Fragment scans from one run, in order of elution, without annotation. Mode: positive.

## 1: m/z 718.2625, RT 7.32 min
strong (>30%): 184.074 369.353 370.354 700.542
medium (5-30%): 161.134 185.075 243.210 332.226 333.209 349.210 350.204 350.248 384.340 415.790 421.297 603.537 683.574 701.536

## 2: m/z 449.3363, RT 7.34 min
strong (>30%): 59.063 449.335
medium (5-30%): 368.337

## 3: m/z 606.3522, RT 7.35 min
strong (>30%): 223.052 272.210 279.115 280.118 335.178 336.182 550.253
medium (5-30%): 215.143 216.147 224.056 241.064 271.206 297.126 298.128 343.086 344.089 362.098 494.196

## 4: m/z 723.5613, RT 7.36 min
strong (>30%): 582.543 723.564
medium (5-30%): 579.534 580.537 581.542
weak (<5%): 367.339 368.342 369.354

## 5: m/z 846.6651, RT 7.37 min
strong (>30%): 788.616 846.656
medium (5-30%): 184.073
weak (<5%): 829.283

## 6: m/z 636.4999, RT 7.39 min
strong (>30%): 369.352
medium (5-30%): 601.512 636.502
weak (<5%): 135.117 147.116 161.134 233.225 243.211 337.269 338.278 339.287 368.175 599.510 601.455 619.510 619.527

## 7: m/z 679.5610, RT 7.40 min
strong (>30%): 369.353 679.557
medium (5-30%): 59.063 293.209 367.338 370.351 383.336 384.338 661.554 661.574 661.621 662.556
weak (<5%): 151.150 161.137 243.219 311.221 383.094 547.458

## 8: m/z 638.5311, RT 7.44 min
strong (>30%): 369.352 509.182 529.461 621.313
medium (5-30%): 161.097 203.106 335.178 370.351 371.359 473.396 490.406 545.456 565.248 603.519
weak (<5%): 88.116 102.130 279.114 489.398

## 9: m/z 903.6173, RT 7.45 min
strong (>30%): 219.174 799.514 850.696 903.623
medium (5-30%): 346.173 362.172 564.344 581.347 632.333 686.384 742.449 743.453 774.460 782.509 816.638 868.697
weak (<5%): 363.179 525.280

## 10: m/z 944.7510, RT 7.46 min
strong (>30%): 891.704 909.715 944.750
medium (5-30%): 369.352 391.283 554.457 599.505 615.495 627.461 631.490 809.626 827.639
weak (<5%): 277.215 293.212 629.485 787.605 873.697 927.711

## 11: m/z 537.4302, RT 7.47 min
strong (>30%): 369.346
medium (5-30%): 59.064 81.070 161.137 239.198 281.056 372.943 504.109

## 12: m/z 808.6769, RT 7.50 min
strong (>30%): 790.658 808.671
medium (5-30%): 88.113 184.073 262.253 369.355 610.598 625.528 628.608 749.506
weak (<5%): 264.267 493.402 509.381 577.503 601.522 628.580 791.622 806.030

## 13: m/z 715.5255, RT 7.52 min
strong (>30%): 369.353 370.356 662.559 715.534
medium (5-30%): 161.132 203.179 243.209 293.214 294.211 311.219 367.340 368.347 371.355 386.348 680.551 680.572 697.531 698.572

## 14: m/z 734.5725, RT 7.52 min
strong (>30%): 369.352 734.571
medium (5-30%): 331.190 349.202 717.548
weak (<5%): 147.117 161.132 184.073 243.214 259.241 313.181 367.337 371.353 383.335 593.541 699.531

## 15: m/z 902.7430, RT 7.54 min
strong (>30%): 849.695
medium (5-30%): 593.462 815.630 867.699
weak (<5%): 575.505 611.469 814.625 831.688 842.540

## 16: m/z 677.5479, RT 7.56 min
strong (>30%): 369.353 677.550
medium (5-30%): 309.205 383.331 659.533
weak (<5%): 147.116 161.132 175.150 215.178 229.193 243.212 257.224 259.239 273.256 291.194 367.334 579.539 659.553

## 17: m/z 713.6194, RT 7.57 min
strong (>30%): 369.353 370.355 678.554
medium (5-30%): 291.195 309.204 310.210 367.335 368.341 660.538 695.575 696.578
weak (<5%): 135.116 147.116 161.132 189.167 293.213 294.212 311.214

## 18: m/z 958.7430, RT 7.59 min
strong (>30%): 369.352 958.731
medium (5-30%): 183.102 551.446 568.471 905.666 923.715
weak (<5%): 165.089 391.290 529.380 575.497 577.517 615.501 663.442 898.617 923.653 923.687 941.675

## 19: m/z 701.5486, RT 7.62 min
strong (>30%): 369.353 383.332 701.547
medium (5-30%): 333.209 495.257 683.538
weak (<5%): 257.224 287.286 315.199 319.218 367.333 370.358 371.373 439.198 551.325 607.378 607.402 683.567

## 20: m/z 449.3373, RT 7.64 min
strong (>30%): 59.063 419.314 449.344
medium (5-30%): 135.113 410.303

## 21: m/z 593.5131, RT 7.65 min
strong (>30%): 575.496 593.505
medium (5-30%): 135.113 139.107 263.253 313.282 337.272 369.349 385.764 575.536 575.577
weak (<5%): 265.273 313.269 319.146

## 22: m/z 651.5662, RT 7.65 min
strong (>30%): 59.064 395.295 598.626 633.540
medium (5-30%): 283.172 634.494

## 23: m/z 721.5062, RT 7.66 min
strong (>30%): 721.507
medium (5-30%): 59.063 369.353 370.357 668.549
weak (<5%): 299.200 317.212 335.223 353.231 368.338 371.365 383.332 384.334 576.484 580.536 667.554 686.558 703.564

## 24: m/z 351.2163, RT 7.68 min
strong (>30%): 315.199 351.217
medium (5-30%): 81.075 133.066 135.089 151.095 217.151 333.202
weak (<5%): 69.069 86.098

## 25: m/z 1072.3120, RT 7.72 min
strong (>30%): 1072.307
medium (5-30%): 355.068 371.104 429.087 445.119 664.456 665.461 1037.253
weak (<5%): 184.073 281.053 341.021 503.108 519.144 577.115 609.421 663.448 680.476 1037.301

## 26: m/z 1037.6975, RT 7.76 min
strong (>30%): 946.593 1037.693
medium (5-30%): 219.174 672.365 728.425 834.465 890.538
weak (<5%): 217.159 381.242 383.259 564.342 616.298 684.358 722.348 778.408 784.486 933.638 1002.656

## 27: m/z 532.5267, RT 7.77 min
strong (>30%): 143.017 151.097 329.216 515.413 532.532
medium (5-30%): 89.061 133.084 333.296 347.228 413.294 515.492
weak (<5%): 115.023 161.028 301.214 319.283

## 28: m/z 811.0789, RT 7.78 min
strong (>30%): 184.074 627.586 751.586
medium (5-30%): 626.592 750.583 752.586 790.648 811.069
weak (<5%): 88.112 369.345 626.565 652.600 750.557 787.651 790.612 809.036

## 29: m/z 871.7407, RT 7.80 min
strong (>30%): 813.681
medium (5-30%): 184.073
weak (<5%): 811.664

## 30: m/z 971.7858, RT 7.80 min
strong (>30%): 971.792
medium (5-30%): 577.513 578.520 911.647 918.728
weak (<5%): 59.062 576.499 636.459 662.472 732.598 744.556 744.589 810.612 810.649 900.705 900.734 936.732 936.758

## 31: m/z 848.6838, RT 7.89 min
strong (>30%): 184.075 491.375 771.616 790.625
medium (5-30%): 266.994 281.050 341.019 355.069 359.033 371.102 429.090 445.120 573.481 599.501 603.467 789.590 790.648 813.656

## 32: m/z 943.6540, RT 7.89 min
strong (>30%): 219.174 943.652
medium (5-30%): 362.172 426.167 564.345 576.503 688.392 799.504 826.549 890.719 908.698
weak (<5%): 632.330 686.375 740.418 743.436 782.526 799.537 890.684

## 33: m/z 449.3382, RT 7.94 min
strong (>30%): 59.063
medium (5-30%): 59.148

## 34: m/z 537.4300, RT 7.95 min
strong (>30%): 369.351
medium (5-30%): 135.117 151.075 161.130 257.229 282.059 463.490 490.364 520.142 520.517 537.427
weak (<5%): 81.074 159.114 203.183 243.201 257.245 273.253

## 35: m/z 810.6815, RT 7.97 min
strong (>30%): 630.616 792.668 810.673
medium (5-30%): 184.074 264.268 369.355 612.603 648.630 728.561
weak (<5%): 262.253 282.277 600.624 669.606 793.638

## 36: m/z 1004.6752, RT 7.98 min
strong (>30%): 550.328 1004.670
medium (5-30%): 365.248 494.265 768.492 951.742 986.661
weak (<5%): 219.176 369.353 438.203 522.336 577.516 603.533 948.611 951.782 969.777 986.707 987.761

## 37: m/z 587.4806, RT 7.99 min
strong (>30%): 369.352 552.504 587.482
medium (5-30%): 313.276 314.279 367.336
weak (<5%): 147.117 149.133 157.105 161.132 203.177 219.139 219.214 243.214 247.243 370.344 551.491 570.513

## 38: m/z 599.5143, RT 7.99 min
strong (>30%): 599.511
medium (5-30%): 59.062 231.097
weak (<5%): 231.110

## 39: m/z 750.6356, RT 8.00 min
strong (>30%): 369.350 750.625
medium (5-30%): 383.371 453.362 477.355 575.502 690.555
weak (<5%): 88.113 381.350 396.371 397.380 451.342 479.373 697.588 715.603 727.577 732.604 733.565

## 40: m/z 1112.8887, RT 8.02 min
strong (>30%): 369.352 669.559 722.603
medium (5-30%): 301.216 687.569 1112.884
weak (<5%): 319.227 367.335 370.357 525.429 535.451 537.427 587.481

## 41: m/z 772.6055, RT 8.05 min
strong (>30%): 772.602
medium (5-30%): 369.351
weak (<5%): 133.107 147.117 184.072 203.179 205.206 370.351 370.362 370.385 375.223 492.364 542.322 542.343 588.430 686.538 699.416 737.609

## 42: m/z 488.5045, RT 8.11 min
strong (>30%): 107.071 289.272 488.507
medium (5-30%): 89.061 303.296 471.334 471.470 471.497
weak (<5%): 63.047 71.085 133.080 275.260 359.206

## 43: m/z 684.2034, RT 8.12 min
strong (>30%): 684.204
medium (5-30%): 341.018 355.071 429.088
weak (<5%): 147.067 207.032 221.084 225.044 266.997 281.050 295.103 324.987 359.030 400.986 445.118 475.006 489.059 682.017

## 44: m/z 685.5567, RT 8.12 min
strong (>30%): 317.212 369.353 685.557
medium (5-30%): 341.018 342.020 355.071 356.070 429.088 430.089
weak (<5%): 135.118 147.116 161.132 175.148 215.178 221.084 243.212 281.055 535.415

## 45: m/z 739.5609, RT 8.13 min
strong (>30%): 369.352 370.355
medium (5-30%): 704.568
weak (<5%): 135.117 147.117 161.133 175.148 243.211 317.209 335.222 336.226 686.564 722.575

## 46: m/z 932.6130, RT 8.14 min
strong (>30%): 219.174 879.740 932.609
medium (5-30%): 255.140 311.200 595.479 764.422 820.484 876.557 897.741
weak (<5%): 199.075 230.247 369.351 601.518 615.504 618.512 797.667 915.735

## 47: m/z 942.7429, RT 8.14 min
strong (>30%): 942.736
medium (5-30%): 575.502 889.696 907.702 925.709
weak (<5%): 369.349 549.491 551.633 577.520 599.511 627.454 643.463 645.466 651.437 669.463 907.761 925.687 939.806

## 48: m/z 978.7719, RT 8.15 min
strong (>30%): 925.727 943.733
medium (5-30%): 315.270 369.348 577.524 579.515 599.502 601.514 623.504 661.488 663.498 825.658 911.731 918.626 961.709 961.733 961.812 975.619

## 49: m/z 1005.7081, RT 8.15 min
strong (>30%): 932.612 1005.702
medium (5-30%): 219.174 255.138 311.201 764.428 820.487 876.545
weak (<5%): 199.075 367.261 423.326 602.321 658.389 708.360 714.441 952.765 988.681

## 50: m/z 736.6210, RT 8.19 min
strong (>30%): 369.353 383.369
medium (5-30%): 333.207 351.218 683.576 701.568 719.560
weak (<5%): 135.117 147.117 161.133 243.212 257.227 301.216 315.196 577.521 603.536

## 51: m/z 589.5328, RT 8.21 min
strong (>30%): 59.063 589.527
weak (<5%): 221.116 587.649

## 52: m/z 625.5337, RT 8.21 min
strong (>30%): 59.063 257.112 282.048 370.125
medium (5-30%): 147.120 221.086 281.056 295.107 296.106 369.342 370.360

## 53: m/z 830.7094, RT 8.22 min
strong (>30%): 650.639 668.652
medium (5-30%): 184.074 632.629
weak (<5%): 369.349 812.692 813.658

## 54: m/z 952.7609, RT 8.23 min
strong (>30%): 575.502 899.710 952.749
medium (5-30%): 601.514 917.721
weak (<5%): 307.205 313.272 599.506 615.493 635.463 637.485 643.468 661.485 819.645 892.623 934.727 935.712 935.738

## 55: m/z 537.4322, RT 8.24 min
strong (>30%): 369.352
weak (<5%): 81.071 147.117 149.132 151.069 163.145 215.177 217.201 229.192 233.230 259.244 273.258 282.048 287.271 371.359 476.827

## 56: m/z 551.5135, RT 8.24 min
strong (>30%): 421.359 422.361 477.422 478.425 551.511
medium (5-30%): 107.050 108.054 149.060 150.064 151.065 152.068 167.070 168.075 420.361 421.007 476.411 534.475 534.502

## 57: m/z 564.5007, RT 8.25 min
strong (>30%): 165.055 435.348 491.409 564.494
medium (5-30%): 123.045 137.065 221.115 547.335 547.385 547.471
weak (<5%): 57.072 133.102 183.059 203.104 435.377 463.427 547.457

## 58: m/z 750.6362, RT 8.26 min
strong (>30%): 397.383 750.629
medium (5-30%): 369.353 565.463 697.593 715.605
weak (<5%): 161.133 301.214 383.367 395.366 603.528 733.564

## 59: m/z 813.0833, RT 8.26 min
strong (>30%): 184.072 632.640 794.690
medium (5-30%): 185.074 185.084 264.272 369.351 453.374 577.507 614.625 632.610 671.626 794.650 795.668 795.696
weak (<5%): 88.112 491.378 563.494

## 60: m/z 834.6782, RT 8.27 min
strong (>30%): 834.675
medium (5-30%): 561.419 632.633 805.140
weak (<5%): 184.074 369.350 392.387 518.857 535.403 577.514 614.627 768.541 794.564 797.708 799.649 805.642 815.688 817.639

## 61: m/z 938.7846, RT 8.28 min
strong (>30%): 391.284 475.416 548.504
medium (5-30%): 149.024 279.160 419.354 531.477
weak (<5%): 149.061 167.032 261.147 408.306 639.464 903.726 908.687 921.688

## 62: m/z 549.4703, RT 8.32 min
strong (>30%): 149.060 420.356 476.419
medium (5-30%): 107.050 150.064 167.071 168.074 419.353 475.415 532.481
weak (<5%): 108.054 163.113 164.116 205.123

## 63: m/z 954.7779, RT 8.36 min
strong (>30%): 901.729 954.768
medium (5-30%): 575.505 577.518 601.520 603.536 919.740
weak (<5%): 487.344 489.362 576.510 637.486 639.499 663.497 769.602 781.633 819.651 821.666 937.740

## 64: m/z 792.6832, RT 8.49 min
strong (>30%): 792.679
medium (5-30%): 88.113 493.386 603.533
weak (<5%): 369.356 519.401 575.502 577.518 775.643 790.156

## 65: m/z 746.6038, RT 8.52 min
strong (>30%): 369.352 746.604
medium (5-30%): 711.573
weak (<5%): 135.119 147.118 161.131 184.074 259.247 325.217 343.224 361.241 430.336 489.355 686.603 693.556 727.561 728.602 729.576

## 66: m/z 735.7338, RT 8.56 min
strong (>30%): 370.352 735.731
medium (5-30%): 88.113 184.073 369.350 381.354 382.353 383.368 384.373 630.619 648.628 700.584 718.554
weak (<5%): 264.271 349.202 700.548 717.558 718.528

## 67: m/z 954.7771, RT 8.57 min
strong (>30%): 577.517 901.723 954.768
medium (5-30%): 663.497 919.735
weak (<5%): 463.342 475.332 575.497 578.522 601.515 603.532 637.474 731.586 767.614 771.611 781.627 821.659 937.752

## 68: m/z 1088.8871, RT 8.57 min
strong (>30%): 369.351 698.606
medium (5-30%): 295.227 663.568 1088.883
weak (<5%): 277.216 367.339 391.283 681.583

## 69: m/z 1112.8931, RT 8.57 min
strong (>30%): 369.351 687.566 722.605 1095.713 1112.880
medium (5-30%): 301.214 319.226 669.562 705.574
weak (<5%): 337.236 367.340 391.281 415.207 537.429 1039.648

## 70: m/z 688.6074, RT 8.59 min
strong (>30%): 369.353 370.355
medium (5-30%): 301.217 319.228 320.231 670.563
weak (<5%): 147.118 161.131 175.149 243.210 259.243 283.214 287.274 288.275 302.220 518.471 534.455 671.506

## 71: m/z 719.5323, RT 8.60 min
strong (>30%): 719.539
medium (5-30%): 369.352 370.355 684.544 702.554
weak (<5%): 147.117 257.219 259.251 288.198 315.197 316.197 333.208 334.204 334.219 335.211 351.186 575.451 684.588

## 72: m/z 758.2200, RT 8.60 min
strong (>30%): 758.221
medium (5-30%): 281.051 341.019 355.071 415.039 429.090 503.106
weak (<5%): 147.066 184.073 207.031 221.084 267.001 295.105 299.063 326.967 359.027 369.352 741.195

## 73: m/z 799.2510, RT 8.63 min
strong (>30%): 799.249
medium (5-30%): 59.063 149.023 391.285 392.288
weak (<5%): 113.131 119.027 150.025 167.033 184.074 279.154 280.162 409.325 439.342 606.546 781.548 782.510 796.714

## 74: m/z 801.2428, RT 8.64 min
strong (>30%): 801.243
medium (5-30%): 59.062 184.073
weak (<5%): 219.172 369.352 369.380 373.166 391.286 392.302 393.283 394.299 519.395 545.430 741.553 741.586 783.574 783.664 784.533

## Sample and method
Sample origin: Rattus norvegicus
Sample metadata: feeding state: Fed; genotype: high capacity runner; time: 52 weeks of diet; material: plasma; treatment: caloric restriction 40%; method: reversed phase LC-QTOF
Title: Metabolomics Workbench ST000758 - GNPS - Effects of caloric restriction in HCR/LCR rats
